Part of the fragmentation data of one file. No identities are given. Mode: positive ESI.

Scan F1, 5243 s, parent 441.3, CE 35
TALL, > 30 %: m/z 424.4 423.1 305.1
MEDIUM, 5–30 %: m/z 439.3 432.7 431.8 430.9 421.5 417.8 414.3 413.3 403.7 399.5 398.0 397.0 396.1 385.8 368.6 367.9 367.0 357.6 330.8 323.0 314.4 306.1 287.2 231.2
SHORT, ≤ 5 %: m/z 426.4

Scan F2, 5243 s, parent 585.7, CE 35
TALL, > 30 %: m/z 398.2
MEDIUM, 5–30 %: m/z 567.3
SHORT, ≤ 5 %: m/z 576.7 574.2 569.9 568.1 543.0 542.2 540.0 530.1 525.0 516.4 510.9 503.6 499.3 471.8 467.3 458.3 457.3 455.3 454.3 453.4 449.0 414.5 396.5 379.8 371.4 324.0

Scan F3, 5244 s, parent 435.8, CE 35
TALL, > 30 %: m/z 435.5 426.9 418.2 363.8 345.7
MEDIUM, 5–30 %: m/z 425.4 419.2 416.9 412.9 407.8 400.2 395.0 393.9 392.9 391.6 390.3 381.1 380.1 379.2 376.1 372.2 363.0 362.2 349.8 348.0 331.7 318.2 308.3

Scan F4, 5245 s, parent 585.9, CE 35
TALL, > 30 %: m/z 398.1
MEDIUM, 5–30 %: m/z 567.3 371.3
SHORT, ≤ 5 %: m/z 575.7 574.4 571.6 569.2 568.3 542.0 528.3 525.1 516.0 513.1 511.4 503.8 500.2 458.3 455.3 454.1 448.3 414.4 396.4 395.6 384.3 380.3 331.4 324.1 216.0

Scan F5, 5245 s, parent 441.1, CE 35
TALL, > 30 %: m/z 423.2 305.0
MEDIUM, 5–30 %: m/z 440.8 426.7 422.2 413.9 397.0 385.8 367.9 367.2 286.9
SHORT, ≤ 5 %: m/z 432.8 431.9 430.1 424.4 415.1 412.8 403.8 398.0 376.5 370.9 361.6 350.0 339.9 326.1 322.9 312.6 231.1

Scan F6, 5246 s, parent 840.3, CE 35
TALL, > 30 %: m/z 826.5 771.6 770.9 758.5
MEDIUM, 5–30 %: m/z 827.3 825.4 824.6 823.5 822.5 796.7 781.8 772.4 769.1 765.3 760.8 759.6 726.4 720.3 708.6 699.3 689.7 653.3 597.9 590.4 583.6 448.8 423.7 379.9

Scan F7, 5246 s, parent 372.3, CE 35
TALL, > 30 %: m/z 372.0 363.2 362.5 354.0 328.9 328.1 316.1
MEDIUM, 5–30 %: m/z 367.5 365.4 360.8 357.1 352.8 348.8 347.8 346.3 344.9 341.8 330.9 329.9 327.1 320.9 315.1 313.9 312.0 307.9 301.0 298.8 282.1

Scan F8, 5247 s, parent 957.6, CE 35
TALL, > 30 %: m/z 891.7 890.6 870.8 688.5 460.4
MEDIUM, 5–30 %: m/z 946.2 892.7 870.1 840.8 839.7 807.3 805.7 804.5 803.6 751.5 742.2 741.5 695.4 689.6 613.5 597.5 596.5 578.5 575.6 499.4 481.5 461.3 345.3

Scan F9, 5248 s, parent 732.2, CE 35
TALL, > 30 %: m/z 720.9 719.7 716.9 713.7 712.7 575.5
MEDIUM, 5–30 %: m/z 721.8 718.5 717.9 716.3 715.5 714.7 711.6 710.6 689.6 688.6 687.9 686.1 673.1 669.3 647.2 642.3 613.5 596.5 577.6 576.5 460.5 345.3

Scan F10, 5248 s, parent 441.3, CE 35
TALL, > 30 %: m/z 424.3 423.2 305.1
MEDIUM, 5–30 %: m/z 441.0 432.4 403.7 397.0 385.7 368.1 367.2 306.1 287.1
SHORT, ≤ 5 %: m/z 430.0 425.3 415.9 414.7 414.1 402.1 400.1 397.8 384.5 383.1 372.0 365.2 353.1 323.0 320.9 231.1

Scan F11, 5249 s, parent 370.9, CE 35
TALL, > 30 %: m/z 370.9 365.9 361.3 355.3 353.1 352.1 347.8 329.0 327.5 326.4
MEDIUM, 5–30 %: m/z 362.3 358.9 356.2 350.5 346.9 346.1 344.2 342.9 342.2 330.0 313.5 310.3 298.3 297.0 282.1 281.3 252.4 241.0

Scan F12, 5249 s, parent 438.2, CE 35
TALL, > 30 %: m/z 429.5
MEDIUM, 5–30 %: m/z 420.4 370.3
SHORT, ≤ 5 %: m/z 425.5 421.5 414.8 412.9 411.4 410.4 409.5 396.8 393.0 383.4 382.2 381.1 379.8 378.9 377.9 369.1 366.9 366.2 365.3 363.8 361.9 350.1 348.8 348.0 321.5

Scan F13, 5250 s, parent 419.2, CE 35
TALL, > 30 %: m/z 401.1
MEDIUM, 5–30 %: m/z 419.2 416.6 415.4 410.5 409.6 404.3 402.4 396.1 395.3 394.0 392.9 392.1 383.8 383.2 377.6 376.0 374.8 363.0 361.0 348.6 347.6 346.9 337.2 329.9 307.0 305.1 290.6

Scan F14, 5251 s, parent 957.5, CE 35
TALL, > 30 %: m/z 891.6 890.6 870.6 688.5 460.4
MEDIUM, 5–30 %: m/z 946.0 943.5 939.7 890.0 883.9 869.6 839.7 827.9 807.2 804.7 803.6 751.7 741.7 695.3 689.6 676.0 614.6 613.5 596.5 578.6 575.5 499.4 345.3

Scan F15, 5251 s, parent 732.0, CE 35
TALL, > 30 %: m/z 721.1 720.0 719.1 717.2 716.3 713.4 711.8 688.6 672.8 575.4
MEDIUM, 5–30 %: m/z 722.6 718.3 715.4 714.3 710.7 710.1 687.5 686.1 669.7 668.8 667.6 653.0 641.1 613.5 596.5 576.5 460.5 345.3

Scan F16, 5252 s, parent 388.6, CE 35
TALL, > 30 %: m/z 388.8 388.2 383.1 379.8 378.7 373.9 372.9 371.2 370.1 362.0 361.1 360.0 350.9 344.9 344.2 343.2 332.9 332.1 331.2 328.2 319.0 317.9 316.1
MEDIUM, 5–30 %: m/z 362.9 335.9 328.9 317.1 271.1

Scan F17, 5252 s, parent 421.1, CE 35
TALL, > 30 %: m/z 403.1 402.2 377.1 331.9 331.2
MEDIUM, 5–30 %: m/z 420.9 412.4 411.6 404.2 393.0 379.3 378.0 376.0 365.1 364.1 362.9 362.0 361.1 360.1 349.4 348.5 347.1 346.2 330.3 316.7 308.6 304.2 277.2

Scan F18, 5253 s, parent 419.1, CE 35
TALL, > 30 %: m/z 409.9 402.5 401.2 400.4 393.0 377.9 374.8 362.5 350.9 347.0
MEDIUM, 5–30 %: m/z 419.5 404.6 395.8 391.2 375.9 361.7 358.8 356.4 350.1 349.4 348.4 345.1 330.1 329.4 305.4 290.5 232.3 227.1

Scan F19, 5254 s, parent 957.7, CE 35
TALL, > 30 %: m/z 891.5 890.6 688.5 460.4
MEDIUM, 5–30 %: m/z 946.0 892.8 871.2 870.5 869.9 840.5 839.5 827.6 807.2 804.5 803.6 752.3 751.5 741.9 695.7 695.0 689.6 676.6 614.5 613.4 596.5 575.5 461.5 345.4

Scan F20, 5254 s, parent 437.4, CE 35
TALL, > 30 %: m/z 429.3 420.3
MEDIUM, 5–30 %: m/z 437.1 427.8 421.9 419.3 410.7 409.8 408.6 394.2 393.4 392.4 377.9 370.2 369.0 367.0 364.7 361.1 353.2 352.3 346.9 322.2
SHORT, ≤ 5 %: m/z 432.2 398.9 364.0 350.0 325.9 265.1

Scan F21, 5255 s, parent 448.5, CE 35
TALL, > 30 %: m/z 439.5 430.9
MEDIUM, 5–30 %: m/z 440.3 433.4 432.1 430.1 424.7 421.0 405.3 404.4 403.2 402.4 394.1 392.1 391.0 388.6 384.1 383.3 379.9 376.9 374.1 371.7 366.1 358.8 334.8 333.1 322.1 265.1

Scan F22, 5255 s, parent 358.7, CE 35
TALL, > 30 %: m/z 359.0 349.9 349.0 346.7 344.0 343.2 341.2 340.1 335.8 317.1 314.5 298.9 287.0
MEDIUM, 5–30 %: m/z 356.0 355.0 342.5 334.8 332.9 331.0 330.1 317.9 313.5 303.1 300.1 287.8 245.1 243.1 232.0

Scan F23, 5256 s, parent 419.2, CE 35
TALL, > 30 %: m/z 418.8 409.9 402.3 401.4 400.3 376.1
MEDIUM, 5–30 %: m/z 408.6 406.8 404.6 395.9 375.0 373.0 366.9 365.0 363.1 362.2 361.2 359.2 357.3 349.2 347.4 344.7 329.1 327.4 314.5 307.0 302.1 291.3

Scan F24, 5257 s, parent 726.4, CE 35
TALL, > 30 %: m/z 716.4 713.8 711.0 709.5 708.4 706.2 681.5 665.7 575.5
MEDIUM, 5–30 %: m/z 717.3 714.5 712.6 711.8 707.7 684.4 682.4 668.1 666.6 664.2 661.1 640.2 637.4 604.7 576.4 460.3 443.1 421.0 345.4

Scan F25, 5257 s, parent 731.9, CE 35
TALL, > 30 %: m/z 720.9 719.8 719.1 718.3 716.9 716.1 715.1 713.1 710.7 688.6 575.4
MEDIUM, 5–30 %: m/z 722.6 713.9 712.0 689.5 687.5 686.6 673.4 672.7 669.7 668.5 664.0 659.1 647.4 613.5 576.4 460.5 345.3

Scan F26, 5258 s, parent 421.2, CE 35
TALL, > 30 %: m/z 411.8 403.3 402.4 377.2 363.0 349.5 331.9 330.9
MEDIUM, 5–30 %: m/z 421.4 404.4 397.7 396.2 393.7 380.8 380.0 378.1 376.0 364.8 362.0 361.1 359.3 357.0 348.4 347.1 346.3 329.6 293.1 277.0

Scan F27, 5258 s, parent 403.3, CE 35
TALL, > 30 %: m/z 394.1 385.2 361.2 360.0 347.1 342.9 283.1
MEDIUM, 5–30 %: m/z 392.8 391.8 389.0 388.1 387.2 386.4 384.3 379.9 378.8 377.8 376.5 375.0 359.1 358.2 347.8 344.3 332.1 331.4 288.2 267.1 266.0

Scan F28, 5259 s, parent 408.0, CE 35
TALL, > 30 %: m/z 390.3 389.2 352.1 351.2 318.9 317.9
MEDIUM, 5–30 %: m/z 408.3 406.2 405.2 398.9 398.2 392.7 384.9 382.8 380.7 366.0 365.3 363.9 363.3 348.1 347.1 336.5 335.7 335.0 333.3 296.0 290.6 280.0

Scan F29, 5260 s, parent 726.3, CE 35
TALL, > 30 %: m/z 714.3 711.6 710.7 709.7 708.5 707.5 706.1 681.8 665.2 661.5 632.8 575.4
MEDIUM, 5–30 %: m/z 717.4 683.3 663.8 659.9 657.0 646.9 643.6 635.1 633.9 613.5 609.2 586.0 560.6 554.1 544.3 485.3

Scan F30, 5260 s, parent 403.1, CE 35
TALL, > 30 %: m/z 385.3 384.2 266.1 265.0
MEDIUM, 5–30 %: m/z 394.4 393.6 391.8 389.7 388.0 387.2 386.4 379.7 378.8 377.4 361.2 359.9 358.4 347.1 346.1 343.1 342.4 340.7 331.0 329.3 321.1 288.3 285.0 267.1
